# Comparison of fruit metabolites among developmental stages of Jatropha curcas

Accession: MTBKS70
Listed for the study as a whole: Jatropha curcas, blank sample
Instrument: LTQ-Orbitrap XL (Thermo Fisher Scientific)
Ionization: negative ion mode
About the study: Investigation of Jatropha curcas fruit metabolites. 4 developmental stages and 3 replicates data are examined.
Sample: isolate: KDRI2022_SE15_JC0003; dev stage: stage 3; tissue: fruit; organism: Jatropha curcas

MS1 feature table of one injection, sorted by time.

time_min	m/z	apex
36.62	750.535	1.7e5
36.62	225.065	9.9e4
36.62	407.219	9.0e4
36.62	199.032	7.8e4
36.65	163.957	1.2e5
36.65	350.109	7.0e4
36.73	539.125	5.0e5
36.73	297.076	3.1e5
36.73	431.134	1.9e5
36.73	475.034	9.2e4
36.73	685.312	8.4e4
36.76	251.066	3.3e5
36.76	251.076	1.8e5
36.76	723.117	1.7e5
36.76	852.258	1.2e5
36.76	251.062	9.4e4
36.76	251.059	9.3e4
36.79	314.066	1.7e5
36.79	545.253	1.1e5
36.79	236.105	9.4e4
36.79	179.053	8.5e4
36.82	221.154	7.0e4
36.90	830.488	1.6e5
36.90	805.466	1.4e5
36.90	1059.669	9.1e4
36.93	863.452	9.0e4
36.93	1247.750	7.5e4
36.99	765.539	1.0e5
36.99	811.534	1.0e5
36.99	855.482	9.6e4
36.99	765.546	8.4e4
36.99	811.441	6.8e4
37.01	721.442	8.1e5
37.01	899.507	1.6e5
37.01	855.518	1.1e5
37.01	175.332	1.0e5
37.01	175.444	9.3e4
37.04	765.447	2.6e5
37.04	765.519	2.2e5
37.04	1199.729	1.9e5
37.04	811.526	1.3e5
37.04	722.431	1.1e5
37.04	841.502	8.9e4
37.04	765.431	7.6e4
37.07	765.509	4.0e5
37.10	765.462	5.0e5
37.10	879.479	2.2e5
37.13	829.485	5.6e5
37.13	1487.857	1.5e5
37.13	179.053	9.4e4
37.13	895.453	7.0e4
37.16	721.431	3.0e5
37.16	1024.467	1.4e5
37.16	675.359	1.4e5
37.19	895.327	1.0e5
37.19	711.335	6.8e4
37.22	309.206	7.3e5
37.25	577.457	6.9e4
37.31	722.437	1.0e5
37.36	1145.683	7.6e5
37.36	577.567	6.8e4
37.39	114.028	7.2e4
37.42	434.238	1.5e5
37.48	1146.687	5.3e5
37.48	833.356	1.4e5
37.48	572.064	1.4e5
37.48	531.279	9.5e4
37.51	660.396	2.8e5
37.51	257.175	7.1e4
37.54	350.097	2.1e5
37.54	571.070	1.5e5
37.57	540.329	4.1e5
37.57	566.344	2.5e5
37.60	199.028	8.4e4
37.60	225.056	7.8e4
37.63	349.105	7.9e5
37.66	659.392	6.6e5
37.66	440.927	6.4e5
37.66	399.024	5.2e5
37.66	438.930	5.0e5
37.66	1147.690	2.1e5
37.69	528.164	7.9e5
37.69	394.107	5.7e5
37.69	876.327	4.6e5
37.69	217.029	1.2e5
37.69	199.025	7.3e4
37.75	215.032	3.6e5
37.78	199.029	7.7e4
37.81	1041.608	7.0e4
37.86	266.964	9.2e4
37.89	277.216	5.3e5
37.89	949.529	5.1e5
37.89	654.324	4.4e5
37.89	823.370	3.3e5
37.89	1304.587	1.5e5
37.89	694.230	1.3e5
37.89	1088.655	6.8e4
37.92	542.248	7.2e4
38.01	311.222	1.5e5
38.01	461.217	8.1e4
38.10	444.971	1.7e5
38.10	380.975	1.1e5
38.18	729.252	1.2e5
38.21	431.219	2.0e5
38.21	441.931	1.2e5
38.24	442.924	3.1e5
38.24	152.995	1.2e5
38.24	951.071	8.1e4
38.27	444.921	8.8e4
38.39	309.206	4.6e5
38.39	112.985	8.4e4
38.45	173.045	8.7e4
38.45	305.115	6.8e4
38.48	129.019	9.5e4
38.54	570.067	6.1e5
38.57	225.065	1.2e5
38.57	713.350	1.1e5
38.60	1026.481	2.0e5
38.60	677.373	1.4e5
38.60	897.342	1.3e5
38.60	384.078	1.2e5
38.66	395.110	9.6e4
38.69	401.021	3.3e5
38.69	411.097	7.3e4
38.69	449.266	6.8e4
38.74	1424.599	1.1e5
38.74	505.279	1.1e5
38.74	1207.664	8.0e4
38.77	1187.550	1.6e5
38.77	661.258	8.6e4
38.77	1039.513	7.5e4
38.80	199.021	7.8e4
38.83	593.256	2.1e5
38.83	277.216	2.0e5
38.83	1423.596	9.1e4
38.86	133.014	1.4e5
38.86	239.128	1.3e5
38.86	593.287	1.0e5
38.88	625.298	1.6e5
38.88	577.502	6.9e4
38.91	311.222	1.9e5
38.91	794.343	1.1e5
39.12	488.277	1.4e5
39.15	293.175	1.6e5
39.18	169.014	4.9e5
39.18	592.048	7.1e4
39.27	311.222	1.4e5
39.30	518.251	9.3e4
39.33	481.256	8.6e4
39.36	723.379	4.8e5
39.42	877.329	1.3e5
39.47	339.199	9.9e4
39.50	658.314	1.3e5
39.53	531.172	6.9e4
39.59	311.222	1.3e5
39.62	199.014	8.0e4
39.77	125.024	3.1e5
39.86	593.271	5.2e5
39.86	304.112	3.7e5
39.86	1322.648	1.3e5
39.89	533.295	7.1e4
39.98	416.088	1.1e5
40.09	405.267	8.7e4
40.15	1082.507	6.8e5
40.15	976.531	7.6e4
40.15	878.533	7.2e4
40.18	925.533	4.9e5
40.18	832.507	2.6e5
40.21	485.281	5.0e5
40.21	566.344	9.9e4
40.27	699.378	6.0e5
40.27	311.222	1.4e5
40.30	199.013	7.3e4
40.30	829.318	6.9e4
40.33	502.292	3.8e5
40.33	225.065	1.2e5
40.45	593.271	1.5e5
40.48	279.232	5.5e5
40.48	1306.603	2.3e5
40.48	199.014	7.4e4
40.48	544.264	7.3e4
40.51	953.561	7.1e5
40.51	656.340	4.7e5
40.51	825.386	3.9e5
40.51	696.246	1.2e5
40.54	1090.672	8.2e4
40.54	577.560	6.8e4
40.56	993.592	5.8e5
40.56	502.275	7.6e4
40.59	742.377	2.2e5
40.62	527.285	6.2e5
40.62	865.417	5.3e5
40.62	736.277	4.3e5
40.62	552.285	3.0e5
40.62	1079.629	2.8e5
40.62	1044.600	8.2e4
40.65	579.303	1.1e5
40.65	630.301	9.0e4
40.74	1076.626	2.1e5
40.80	862.414	5.9e5
40.80	549.282	4.5e5
40.80	733.274	3.9e5
40.83	277.217	2.3e5
40.83	513.305	1.8e5
40.83	576.301	1.3e5
40.92	445.235	1.1e5
41.03	430.972	9.8e4
41.06	494.968	1.1e5
41.15	311.222	2.3e5
41.18	1313.597	1.5e5
41.18	551.259	7.2e4
41.21	255.232	2.9e5
41.21	832.380	1.4e5
41.21	381.231	9.9e4
41.23	663.334	1.4e5
41.23	1004.545	1.0e5
41.26	699.378	2.1e5
41.26	967.550	1.7e5
41.26	483.261	1.5e5
41.26	152.996	1.0e5
41.32	825.385	9.1e4
41.35	960.555	9.3e4
41.41	997.584	1.2e5
41.41	733.274	9.1e4
41.41	513.306	7.8e4
41.44	862.414	2.4e5
41.44	549.282	1.5e5
41.49	725.394	1.2e5
41.49	593.271	1.2e5
41.52	291.196	1.2e5
41.61	311.222	4.3e5
41.70	208.063	2.0e5
41.70	1450.792	1.6e5
41.73	275.201	1.5e5
41.73	642.320	1.4e5
41.73	199.015	7.3e4
41.76	339.217	2.0e5
41.76	835.352	9.4e4
41.79	699.216	1.1e5
41.85	431.242	1.3e5
41.94	409.235	5.1e5
41.97	199.009	8.1e4
42.00	577.267	1.1e5
42.06	410.238	1.1e5
42.11	490.292	1.8e5
42.14	179.053	8.5e4
42.20	309.206	7.7e5
42.20	291.196	2.2e5
42.20	658.315	9.9e4
42.20	538.313	8.6e4
42.23	179.058	7.8e4
42.29	519.271	1.5e5
42.32	699.216	7.7e4
42.35	266.964	7.7e4
42.41	291.232	7.3e4
42.41	277.217	7.2e4
42.44	788.377	1.6e5
42.44	475.245	9.4e4
42.44	595.303	8.7e4
42.44	659.237	7.6e4
42.47	1191.581	1.6e5
42.47	1425.612	1.1e5
42.49	199.007	7.2e4
42.67	520.267	8.2e4
42.67	577.476	7.2e4
42.70	277.144	7.0e4
42.79	474.261	1.4e5
42.85	1320.650	1.9e5
42.85	1099.678	8.1e4
42.99	577.608	8.2e4
42.99	477.242	6.8e4
43.02	788.377	2.0e5
43.02	475.245	1.6e5
43.02	277.216	9.7e4
43.02	659.237	8.9e4
43.02	661.234	6.8e4
43.05	529.300	4.7e5
43.05	291.232	1.3e5
43.05	439.269	7.7e4
43.05	319.227	7.0e4
43.17	133.014	8.1e4
43.20	149.045	2.3e5
43.26	1449.790	3.0e5
43.26	834.359	1.0e5
43.29	699.216	8.9e4
43.32	1319.647	2.3e5
43.32	963.499	1.4e5
43.35	1323.648	7.9e4
43.41	561.326	3.5e5
43.41	577.674	6.9e4
43.41	864.430	6.8e4
43.44	291.196	2.7e5
43.44	199.006	7.2e4
43.44	405.204	7.0e4
43.88	504.308	4.1e5
43.88	866.298	1.1e5
43.91	1448.787	3.2e5
43.97	295.227	3.4e5
43.97	199.003	7.2e4
44.00	544.964	1.0e5
44.06	199.005	7.1e4
44.12	595.287	3.3e5
44.12	561.326	1.2e5
44.12	425.257	1.0e5
44.20	452.277	5.1e5
44.20	596.290	1.0e5
44.23	311.222	1.7e5
44.29	439.933	1.0e5
44.35	101.024	7.8e5
44.35	1136.657	7.3e4
44.41	478.292	9.1e4
44.44	750.535	5.5e5
44.53	745.500	1.4e5
44.53	199.003	7.5e4
44.59	719.484	7.4e5
44.59	375.292	1.1e5
44.85	410.238	2.2e5
44.85	758.343	1.2e5
44.85	485.310	8.5e4
44.91	751.538	1.6e5
44.91	152.996	7.7e4
44.94	435.250	4.4e5
44.94	483.271	2.7e5
45.06	554.300	3.1e5
45.06	487.290	1.7e5
45.06	505.311	8.2e4
45.09	505.299	1.1e5
45.09	1268.861	1.0e5
45.12	738.292	3.6e5
45.12	1083.660	2.4e5
45.12	581.319	9.6e4
45.12	632.316	7.7e4
45.15	867.432	5.0e5
45.15	504.308	3.5e5
45.15	928.566	1.2e5
45.18	744.392	1.2e5
45.18	504.290	7.1e4
45.21	741.293	8.3e4
45.32	777.553	8.0e4
45.35	579.282	2.9e5
45.38	297.152	1.4e5
45.50	198.993	8.3e4
45.56	505.255	7.0e5
45.59	478.292	6.9e4
45.68	723.551	1.0e5
45.68	477.261	7.7e4
45.71	487.289	1.6e5
45.71	790.393	7.7e4
45.74	1095.472	9.8e4
45.74	907.725	7.9e4
45.82	1323.646	8.3e4
45.85	577.669	7.1e4
45.91	775.547	5.2e5
45.91	595.287	9.5e4
45.91	699.216	9.2e4
46.03	1321.646	1.7e5
46.03	209.055	8.8e4
46.06	779.560	7.6e4
46.15	293.211	9.5e4
46.15	992.685	7.6e4
46.18	497.134	1.3e5
46.18	499.131	8.8e4
46.21	323.171	2.3e5
46.24	277.165	1.2e5
46.24	626.274	7.3e4
46.33	739.526	1.2e5
46.47	431.208	1.1e5
46.50	651.188	4.9e5
46.50	433.226	3.8e5
46.53	611.282	2.7e5
46.53	431.230	1.1e5
46.53	1046.617	6.9e4
46.56	431.206	8.8e4
46.56	885.426	7.5e4
46.59	1262.548	3.4e5
46.59	1295.671	2.8e5
46.59	1073.797	2.1e5
46.59	1181.758	1.8e5
46.59	782.319	8.6e4
46.59	802.309	7.6e4
46.61	1151.711	1.0e5
46.64	653.185	3.3e5
46.64	171.006	1.0e5
46.64	1147.816	7.9e4
46.67	781.331	7.0e5
46.67	1261.544	5.2e5
46.67	1045.613	1.1e5
46.67	499.206	9.1e4
46.70	297.152	1.1e5
46.70	1207.773	8.5e4
46.73	1182.761	1.2e5
46.93	577.337	7.5e4
46.99	594.961	1.0e5
47.31	198.992	7.7e4
47.34	565.332	1.2e5
47.46	564.329	3.5e5
47.49	590.052	8.2e4
47.52	269.211	2.0e5
47.55	577.617	7.2e4
47.61	1135.654	1.1e5
